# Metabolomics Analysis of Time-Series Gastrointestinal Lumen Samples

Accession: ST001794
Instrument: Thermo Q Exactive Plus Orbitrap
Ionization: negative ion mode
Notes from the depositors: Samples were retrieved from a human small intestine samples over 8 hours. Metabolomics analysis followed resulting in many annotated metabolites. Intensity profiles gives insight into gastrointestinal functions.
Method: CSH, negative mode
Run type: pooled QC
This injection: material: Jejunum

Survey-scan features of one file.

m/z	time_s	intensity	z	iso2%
759.795	654	2.3e5	-	-
417.321	654	2.2e5	-	-
171.138	654	2.1e5	-	-
873.703	654	2.0e5	-	-
493.356	654	2.0e5	-	-
391.426	654	1.9e5	-	-
297.152	654	1.7e5	-	-
449.311	655	8.4e5	1	-
434.337	655	7.3e5	-	-
368.246	655	4.7e5	-	-
379.267	655	4.0e5	-	-
159.974	655	3.8e5	-	-
140.986	655	3.4e5	-	-
394.287	655	3.2e5	-	-
672.414	655	2.5e5	-	-
121.028	655	2.2e5	-	-
356.280	655	1.9e5	-	-
412.917	655	1.5e5	-	-
941.782	655	1.5e5	-	-
141.052	655	4.5e5	-	-
141.045	655	3.6e5	-	-
935.727	655	2.3e5	-	-
469.065	655	1.7e5	-	-
274.180	655	1.6e5	-	-
135.034	656	2.3e5	-	-
352.212	656	1.7e5	-	-
220.019	656	1.4e5	-	-
469.265	656	4.9e5	-	-
577.414	656	4.8e5	1	-
405.303	656	2.3e5	-	-
418.912	656	2.2e5	-	-
391.143	656	1.2e5	-	-
230.048	656	4.8e5	-	-
820.641	656	4.5e5	-	-
140.985	656	4.3e5	-	-
366.993	656	4.2e5	-	-
325.183	656	4.2e5	-	-
420.322	656	3.2e5	-	-
226.090	656	2.8e5	-	-
256.082	656	2.8e5	-	-
445.353	656	2.4e5	-	-
344.978	656	2.4e5	-	-
272.095	656	1.9e5	-	-
213.021	656	1.7e5	-	-
391.147	656	1.7e5	-	-
352.977	656	1.6e5	-	-
492.361	657	6.2e5	-	-
933.725	657	4.4e5	-	-
284.267	657	3.9e5	-	-
448.996	657	3.1e5	-	-
286.111	657	3.0e5	-	-
705.552	657	2.9e5	-	-
365.266	657	2.8e5	-	-
363.256	657	2.4e5	-	-
300.125	657	2.3e5	-	-
337.235	657	2.3e5	-	-
391.258	657	2.2e5	-	-
341.127	657	2.1e5	-	-
383.174	657	2.1e5	-	-
196.024	657	2.0e5	-	-
1002.807	657	1.7e5	-	-
282.251	657	1.7e5	-	-
256.235	657	3.7e5	-	-
831.657	657	2.6e5	-	-
359.153	657	2.5e5	-	-
508.935	657	2.5e5	-	-
155.946	657	2.0e5	-	-
455.249	657	1.9e5	-	-
173.117	657	1.7e5	-	-
129.091	657	1.7e5	-	-
255.153	657	1.5e5	-	-
311.168	658	5.1e5	-	-
211.227	658	3.1e5	-	-
212.926	658	2.8e5	-	-
508.374	658	2.6e5	-	-
126.091	658	2.5e5	-	-
280.978	658	2.5e5	-	-
173.956	658	2.4e5	-	-
409.244	658	2.3e5	-	-
344.930	658	2.3e5	-	-
620.463	658	2.2e5	-	-
227.201	658	1.9e5	-	-
292.010	658	1.8e5	-	-
494.920	658	1.7e5	-	-
205.159	658	3.2e5	-	-
245.067	658	1.5e5	-	-
394.262	659	1.9e5	-	-
159.977	659	1.2e5	-	-
115.919	659	1.8e5	-	-
332.995	660	1.6e5	-	-
212.049	660	1.9e5	-	-
470.267	660	1.6e5	-	-
470.031	660	1.5e5	-	-
248.996	660	1.6e5	-	-
877.662	661	1.6e5	-	-
352.977	661	1.3e5	-	-
440.948	662	3.1e5	-	-
344.929	662	3.0e5	-	-
500.915	662	1.9e5	-	-
290.175	662	1.6e5	-	-
